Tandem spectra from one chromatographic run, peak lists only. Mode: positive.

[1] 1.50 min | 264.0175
94.900 (int. 140) 120.081 (int. 266) 169.030 (int. 152) 177.167 (int. 138) 220.027 (int. 205)
236.022 (int. 181) 238.039 (int. 163) 264.018 (int. 1000)

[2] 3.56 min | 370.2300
55.055 (int. 18) 81.070 (int. 31) 84.081 (int. 40) 91.054 (int. 24) 93.070 (int. 19)
97.064 (int. 27) 131.084 (int. 18) 145.101 (int. 29) 147.117 (int. 25) 157.100 (int. 26)
291.194 (int. 23) 334.237 (int. 33) 341.047 (int. 23) 351.217 (int. 22) 352.247 (int. 27)
370.227 (int. 1000)

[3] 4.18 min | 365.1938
60.036 (int. 37) 67.055 (int. 55) 70.065 (int. 59) 75.911 (int. 37) 81.070 (int. 84)
95.085 (int. 50) 105.070 (int. 45) 135.118 (int. 50) 146.886 (int. 40) 303.191 (int. 92)
346.203 (int. 57) 346.243 (int. 47) 347.184 (int. 81) 365.193 (int. 1000)

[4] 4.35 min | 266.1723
50.986 (int. 42) 67.055 (int. 100) 81.070 (int. 142) 84.081 (int. 101) 91.054 (int. 62)
95.086 (int. 103) 109.101 (int. 115) 121.102 (int. 85) 128.895 (int. 52) 133.101 (int. 96)
204.176 (int. 64) 266.172 (int. 1000)

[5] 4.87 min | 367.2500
55.055 (int. 48) 66.032 (int. 42) 69.070 (int. 48) 71.086 (int. 57) 81.070 (int. 107)
93.070 (int. 68) 95.085 (int. 90) 105.070 (int. 87) 107.086 (int. 111) 113.096 (int. 68)
119.085 (int. 85) 120.020 (int. 47) 121.101 (int. 48) 133.102 (int. 78) 135.081 (int. 53)
145.101 (int. 59) 159.116 (int. 73) 161.133 (int. 86) 173.096 (int. 67) 183.117 (int. 69)
225.127 (int. 69) 237.128 (int. 76) 239.178 (int. 59) 267.173 (int. 70) 367.245 (int. 1000)

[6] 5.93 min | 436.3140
55.055 (int. 160) 67.055 (int. 194) 71.086 (int. 151) 74.006 (int. 134) 93.070 (int. 208)
95.086 (int. 334) 105.070 (int. 170) 107.086 (int. 223) 109.101 (int. 282) 119.085 (int. 206)
142.086 (int. 171) 146.104 (int. 163) 159.117 (int. 204) 161.133 (int. 218) 164.144 (int. 195)
175.113 (int. 152) 176.913 (int. 178) 264.268 (int. 271) 282.280 (int. 194) 299.265 (int. 170)
326.327 (int. 186) 333.934 (int. 186) 401.483 (int. 225) 436.312 (int. 1000)

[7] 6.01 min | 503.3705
104.107 (int. 72) 194.880 (int. 37) 485.363 (int. 237) 503.371 (int. 1000)

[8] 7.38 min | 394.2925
54.067 (int. 59) 69.070 (int. 60) 95.086 (int. 77) 105.070 (int. 81) 135.116 (int. 76)
137.133 (int. 71) 370.765 (int. 76) 394.292 (int. 1000)

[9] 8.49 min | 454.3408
90.932 (int. 24) 172.049 (int. 102) 268.940 (int. 27) 305.281 (int. 64) 454.341 (int. 1000)

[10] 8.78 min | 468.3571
151.020 (int. 9) 186.065 (int. 129) 305.281 (int. 96) 442.504 (int. 10) 468.357 (int. 1000)

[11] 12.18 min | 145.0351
62.929 (int. 58) 84.960 (int. 141) 97.008 (int. 84) 121.966 (int. 285) 122.019 (int. 1000)

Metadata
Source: Mus musculus
Mass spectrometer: Q Exactive
Method: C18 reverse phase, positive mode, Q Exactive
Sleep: ad libitum
Extract: methanol-water (1:1)
Time: surgery
Treatment: BBS (control)
Material: stool
Latitude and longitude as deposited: 42.06 N, 87.67 W
Strain: C57BL/6N
Dataset: ONR Primary - Stool
Repository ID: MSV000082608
